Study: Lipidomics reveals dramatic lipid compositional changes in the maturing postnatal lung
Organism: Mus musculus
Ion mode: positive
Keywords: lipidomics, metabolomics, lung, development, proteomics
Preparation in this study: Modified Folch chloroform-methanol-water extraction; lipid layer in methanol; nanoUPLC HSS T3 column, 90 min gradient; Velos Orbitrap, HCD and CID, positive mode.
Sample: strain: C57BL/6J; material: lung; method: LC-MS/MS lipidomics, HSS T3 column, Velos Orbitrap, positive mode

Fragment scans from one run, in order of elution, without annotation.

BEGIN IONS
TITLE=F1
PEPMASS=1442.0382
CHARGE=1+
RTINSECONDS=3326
706.4858 39
707.6531 100
708.5381 37
720.5185 14
734.6484 45
735.6705 43
736.6414 55
749.7498 18
750.7146 15
1383.0067 11
END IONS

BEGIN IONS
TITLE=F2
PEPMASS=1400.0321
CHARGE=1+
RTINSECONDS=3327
337.2835 8
364.2162 26
388.3810 2
460.2965 4
559.5564 12
682.5105 5
700.4783 100
701.2181 3
922.7941 19
END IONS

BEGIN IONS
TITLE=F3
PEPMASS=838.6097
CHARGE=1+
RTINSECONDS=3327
184.0260 100
185.0166 38
186.0079 25
186.9778 3
262.0016 9
653.6161 9
820.6489 4
END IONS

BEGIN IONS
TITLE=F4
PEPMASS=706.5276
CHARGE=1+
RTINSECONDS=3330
184.0332 100
266.2312 5
361.2404 15
385.2427 12
551.5072 7
689.4952 13
706.5342 3
END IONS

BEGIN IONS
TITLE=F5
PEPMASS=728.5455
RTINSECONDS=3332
390.3583 6
391.2836 7
392.2651 5
585.5763 10
586.5706 14
587.5490 100
669.5349 2
710.5894 4
END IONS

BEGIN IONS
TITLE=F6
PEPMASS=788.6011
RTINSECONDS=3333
184.0332 100
185.0602 27
186.0171 8
369.2051 5
505.4638 2
647.5804 5
729.5951 6
745.5017 17
770.5665 2
END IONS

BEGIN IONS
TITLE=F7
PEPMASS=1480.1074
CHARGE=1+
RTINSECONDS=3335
718.5984 21
719.5543 37
720.6119 65
734.6708 27
745.6622 18
746.6958 42
760.6145 100
761.6172 22
774.7921 14
1421.1290 13
END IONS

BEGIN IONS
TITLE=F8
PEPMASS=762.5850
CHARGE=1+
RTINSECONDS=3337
184.0000 100
184.9765 32
185.9916 11
378.2283 9
385.2541 3
END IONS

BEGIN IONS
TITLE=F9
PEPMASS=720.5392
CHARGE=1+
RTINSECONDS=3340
184.0212 9
551.5435 17
577.5554 11
578.5746 16
579.5251 100
580.1295 4
END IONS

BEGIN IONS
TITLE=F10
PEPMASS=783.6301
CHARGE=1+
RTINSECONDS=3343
184.0090 100
185.0107 10
601.5225 3
643.4944 2
724.4771 4
725.5164 16
766.7087 18
END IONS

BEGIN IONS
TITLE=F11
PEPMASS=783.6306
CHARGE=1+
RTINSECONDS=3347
184.0140 100
600.5020 4
723.4734 3
724.5411 23
765.6320 17
END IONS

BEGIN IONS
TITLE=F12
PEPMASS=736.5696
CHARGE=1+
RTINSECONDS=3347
124.9989 3
184.0720 100
185.0756 25
186.0763 12
END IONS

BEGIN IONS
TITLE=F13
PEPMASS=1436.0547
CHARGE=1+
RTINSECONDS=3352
577.4631 99
579.3024 12
664.5104 11
676.6255 10
679.4392 10
718.6089 100
786.8865 11
859.4996 12
915.6180 7
1389.1415 11
END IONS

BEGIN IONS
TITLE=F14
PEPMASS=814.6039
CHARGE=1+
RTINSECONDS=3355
120.9653 9
124.9991 4
164.0072 14
184.0721 100
185.0756 40
186.0764 39
187.0799 10
651.5306 12
673.5117 40
771.4915 3
END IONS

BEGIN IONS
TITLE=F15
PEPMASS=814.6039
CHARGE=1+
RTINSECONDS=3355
184.0166 32
185.0091 15
186.0833 14
673.5365 82
674.4749 4
691.5616 6
771.5085 100
772.5175 6
END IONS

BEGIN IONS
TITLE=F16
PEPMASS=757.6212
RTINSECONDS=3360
184.0199 100
616.5848 20
698.5857 12
739.7117 13
END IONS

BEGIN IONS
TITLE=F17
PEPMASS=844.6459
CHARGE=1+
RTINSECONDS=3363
184.0702 16
659.5925 85
660.4077 4
661.5408 4
703.5868 100
704.5062 2
784.5673 4
785.5323 3
786.6554 7
826.6558 12
END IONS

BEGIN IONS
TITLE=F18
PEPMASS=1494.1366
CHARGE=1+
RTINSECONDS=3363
734.6693 78
735.6418 95
748.4906 9
749.6833 11
760.5444 88
761.6045 100
774.6663 12
775.6185 18
943.7638 7
1436.1937 13
END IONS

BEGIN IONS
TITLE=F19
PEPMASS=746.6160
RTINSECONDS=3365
184.0036 87
184.9959 13
577.4855 12
603.5867 9
604.6489 13
605.5605 100
606.3970 2
728.5797 15
END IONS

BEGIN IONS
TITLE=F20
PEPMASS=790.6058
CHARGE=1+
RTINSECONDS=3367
124.9992 4
184.0721 100
185.0757 31
186.0763 34
187.0801 7
END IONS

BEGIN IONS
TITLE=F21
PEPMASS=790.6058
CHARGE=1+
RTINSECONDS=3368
184.0233 100
184.9893 47
186.0436 47
186.9897 13
405.2280 3
605.6780 4
635.5854 2
649.5687 10
731.6158 6
747.4132 3
END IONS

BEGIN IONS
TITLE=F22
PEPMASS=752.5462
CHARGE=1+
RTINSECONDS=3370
364.2202 25
365.2251 38
366.2560 18
388.2198 26
389.2529 11
392.2805 16
393.2689 26
394.2815 14
611.5307 100
734.5585 24
END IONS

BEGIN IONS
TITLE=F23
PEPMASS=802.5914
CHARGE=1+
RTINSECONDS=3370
184.0341 100
387.2728 14
389.3386 4
414.3246 11
416.2749 35
524.4130 4
619.5499 6
742.5425 18
743.5616 20
784.6254 93
END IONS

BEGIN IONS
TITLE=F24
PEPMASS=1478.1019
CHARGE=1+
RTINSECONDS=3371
692.6263 65
718.6459 100
732.6082 15
744.6530 31
745.8535 15
760.6566 81
774.4349 16
786.7537 46
916.4611 16
928.7334 24
END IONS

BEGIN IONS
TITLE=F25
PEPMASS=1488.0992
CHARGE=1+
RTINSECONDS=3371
603.6193 43
604.4700 24
678.5547 21
702.6420 48
703.5573 53
718.4886 16
745.5382 17
786.7020 100
800.8163 18
969.6888 84
END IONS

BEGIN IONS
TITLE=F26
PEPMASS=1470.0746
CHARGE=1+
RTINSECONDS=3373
734.6466 78
735.5760 100
736.6317 79
744.5262 14
748.7755 16
749.7307 26
750.6766 15
918.2194 7
918.8242 5
1453.2517 9
END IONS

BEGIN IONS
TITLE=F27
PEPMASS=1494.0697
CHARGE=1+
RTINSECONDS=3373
707.5405 11
708.5229 7
734.4968 100
748.6131 13
760.5533 93
774.6459 12
787.6667 12
788.6677 7
943.6078 8
1435.1973 9
END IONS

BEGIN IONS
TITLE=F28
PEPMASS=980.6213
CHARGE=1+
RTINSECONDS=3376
341.1686 8
429.0334 13
603.5420 14
656.7092 10
679.2176 6
786.6238 100
788.7103 7
810.4797 9
852.7823 17
962.7458 12
END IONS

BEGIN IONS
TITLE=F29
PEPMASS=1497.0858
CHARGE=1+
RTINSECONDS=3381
734.6273 19
735.6447 29
736.6552 26
748.6236 100
749.6786 73
761.8732 28
762.7142 37
763.7286 14
787.7083 11
1438.1769 14
END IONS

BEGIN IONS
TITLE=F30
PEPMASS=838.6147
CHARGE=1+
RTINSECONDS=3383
183.9600 100
184.9512 29
186.0650 10
554.3975 2
653.5917 4
END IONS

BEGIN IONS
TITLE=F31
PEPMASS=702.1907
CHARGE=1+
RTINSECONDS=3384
184.0192 14
206.9492 7
236.9840 100
237.9947 37
239.0020 51
311.0105 13
312.0750 6
313.0805 8
387.0598 7
561.5256 20
END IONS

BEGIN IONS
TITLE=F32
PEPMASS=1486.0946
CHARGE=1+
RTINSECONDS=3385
627.5792 47
718.6074 16
737.7563 17
748.6022 26
750.4761 27
751.5787 36
768.5559 100
901.9208 16
951.7980 19
1442.9626 16
END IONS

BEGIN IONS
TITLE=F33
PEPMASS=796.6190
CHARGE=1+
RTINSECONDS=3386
183.9627 100
184.8756 7
627.5429 96
653.5798 4
654.5970 11
655.5612 72
737.6058 3
END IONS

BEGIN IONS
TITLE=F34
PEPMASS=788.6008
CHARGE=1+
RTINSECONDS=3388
184.0043 100
185.0280 25
186.0362 12
END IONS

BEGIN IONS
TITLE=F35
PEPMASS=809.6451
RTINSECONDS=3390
183.9850 100
626.5256 3
749.5519 2
750.5547 23
751.6190 4
791.6685 14
END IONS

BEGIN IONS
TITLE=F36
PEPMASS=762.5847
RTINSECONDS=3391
184.0294 100
185.0079 28
185.9812 12
378.3221 8
385.2571 3
END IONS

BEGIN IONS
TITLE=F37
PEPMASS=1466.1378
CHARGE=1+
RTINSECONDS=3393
718.5974 95
719.2959 4
732.7146 14
734.6575 3
748.6047 100
749.3150 3
762.6221 15
901.6865 6
931.6375 9
1407.1366 6
END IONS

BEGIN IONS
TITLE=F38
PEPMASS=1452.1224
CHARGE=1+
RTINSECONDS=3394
718.5948 84
719.6266 3
732.6102 15
733.9006 6
734.6206 100
748.6123 14
901.6240 5
917.6494 8
1393.1593 5
END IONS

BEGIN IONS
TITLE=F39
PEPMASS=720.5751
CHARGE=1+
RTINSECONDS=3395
124.9990 4
184.0720 100
185.0756 23
186.0763 10
END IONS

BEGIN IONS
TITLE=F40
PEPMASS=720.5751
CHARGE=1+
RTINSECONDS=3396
184.0298 100
185.0240 24
186.0126 12
479.3983 6
480.4091 5
END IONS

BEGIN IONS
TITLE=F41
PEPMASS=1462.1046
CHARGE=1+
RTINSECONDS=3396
676.7778 8
718.6729 22
719.7230 8
732.5942 13
744.6962 100
758.7559 11
760.6665 15
901.5668 9
911.5413 7
928.0292 5
END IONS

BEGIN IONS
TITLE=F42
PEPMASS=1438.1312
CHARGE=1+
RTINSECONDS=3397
718.6049 64
719.5877 100
720.5925 61
732.6307 5
733.6914 13
734.5936 7
901.6700 2
902.6844 7
903.6855 7
1379.1702 5
END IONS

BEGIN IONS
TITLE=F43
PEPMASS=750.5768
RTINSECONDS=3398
184.0721 100
185.0757 23
186.0766 10
361.2711 2
387.2870 10
750.5831 3
END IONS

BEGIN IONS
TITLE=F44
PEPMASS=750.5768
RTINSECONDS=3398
184.0145 74
185.0347 18
186.0784 11
359.3355 11
364.2438 100
387.3556 37
390.2859 47
392.3416 36
609.6348 8
732.6311 25
END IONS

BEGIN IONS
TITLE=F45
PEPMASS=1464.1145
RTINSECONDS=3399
692.7037 14
718.5254 100
719.5282 45
732.6995 19
745.7144 45
746.6464 83
748.6932 11
786.5302 14
901.7615 36
902.6997 81
END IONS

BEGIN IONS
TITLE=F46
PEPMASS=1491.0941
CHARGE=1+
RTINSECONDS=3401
706.6498 79
718.5563 71
720.5664 15
732.6511 28
734.6555 18
758.6580 21
760.5508 15
774.5284 100
786.6219 97
788.5915 16
END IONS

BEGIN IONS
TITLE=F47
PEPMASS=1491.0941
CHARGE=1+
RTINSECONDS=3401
603.6647 74
604.6438 100
605.6877 88
606.7504 45
745.6497 47
746.6141 72
772.6331 66
773.5763 62
774.3237 45
787.7118 62
END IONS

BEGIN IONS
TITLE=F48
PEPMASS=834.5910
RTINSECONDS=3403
184.0582 100
266.9222 6
341.1146 6
355.1030 11
371.1066 22
429.1244 12
445.2099 10
651.5325 10
775.6010 56
816.6919 5
END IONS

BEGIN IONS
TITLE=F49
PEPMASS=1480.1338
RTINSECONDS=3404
718.6000 56
719.5927 95
720.5933 45
732.6237 14
733.6307 15
760.5928 52
761.6023 100
762.6471 65
775.5597 14
1421.1376 12
END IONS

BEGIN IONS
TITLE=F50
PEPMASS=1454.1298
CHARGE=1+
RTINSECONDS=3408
718.5481 47
719.5679 91
720.5900 61
733.6317 11
734.5657 72
735.5742 100
736.5716 60
748.6460 11
749.5193 15
1395.0527 11
END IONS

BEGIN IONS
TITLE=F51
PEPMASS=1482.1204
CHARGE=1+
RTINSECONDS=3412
719.6760 6
720.6693 10
721.6017 9
734.6335 75
735.5836 6
748.6688 100
761.5988 6
762.6271 19
763.6078 10
764.6200 7
END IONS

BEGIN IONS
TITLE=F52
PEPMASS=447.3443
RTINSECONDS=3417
85.1059 20
99.1357 16
141.0946 71
148.9677 5
289.1007 100
307.1789 32
429.3402 3
431.1706 6
END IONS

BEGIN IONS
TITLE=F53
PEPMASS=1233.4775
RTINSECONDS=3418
502.4556 29
553.4431 31
625.2548 41
966.5442 48
1091.6404 73
1110.7906 54
1190.7207 27
1197.2175 49
1215.4692 34
1216.5468 100
END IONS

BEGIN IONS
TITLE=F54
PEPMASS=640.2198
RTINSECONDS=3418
237.0781 100
303.2278 8
311.0966 6
337.2721 10
338.2753 3
359.2540 12
360.2577 3
END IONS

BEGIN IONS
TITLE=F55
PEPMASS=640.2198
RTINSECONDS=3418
236.9908 100
303.1764 18
311.0618 17
337.2437 6
359.2249 36
360.1878 11
371.0610 13
385.1360 8
459.0894 5
621.6078 7
END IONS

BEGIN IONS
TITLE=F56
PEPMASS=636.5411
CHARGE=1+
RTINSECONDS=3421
184.1118 6
194.2105 4
338.3162 27
339.4109 9
341.2638 4
577.3867 4
601.4814 21
618.7751 9
619.6061 100
620.7708 9
END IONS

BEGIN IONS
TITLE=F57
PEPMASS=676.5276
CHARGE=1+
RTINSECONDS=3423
95.0852 4
109.1008 3
239.2358 3
257.2463 6
266.2829 10
313.2725 100
314.2758 18
364.2596 19
365.2627 3
END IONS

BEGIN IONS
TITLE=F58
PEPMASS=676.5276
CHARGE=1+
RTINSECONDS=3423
313.2910 33
364.2415 100
364.9698 6
658.5027 17
END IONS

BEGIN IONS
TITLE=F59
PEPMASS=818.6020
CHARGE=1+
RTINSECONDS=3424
183.9979 100
508.3879 3
550.3285 15
633.5865 18
677.5428 3
759.5107 4
760.5725 2
800.5815 4
END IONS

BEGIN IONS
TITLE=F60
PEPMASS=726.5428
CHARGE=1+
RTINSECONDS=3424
266.3047 2
363.4149 40
364.2092 100
364.9339 7
390.2518 5
392.2679 5
585.5468 2
708.5375 18
END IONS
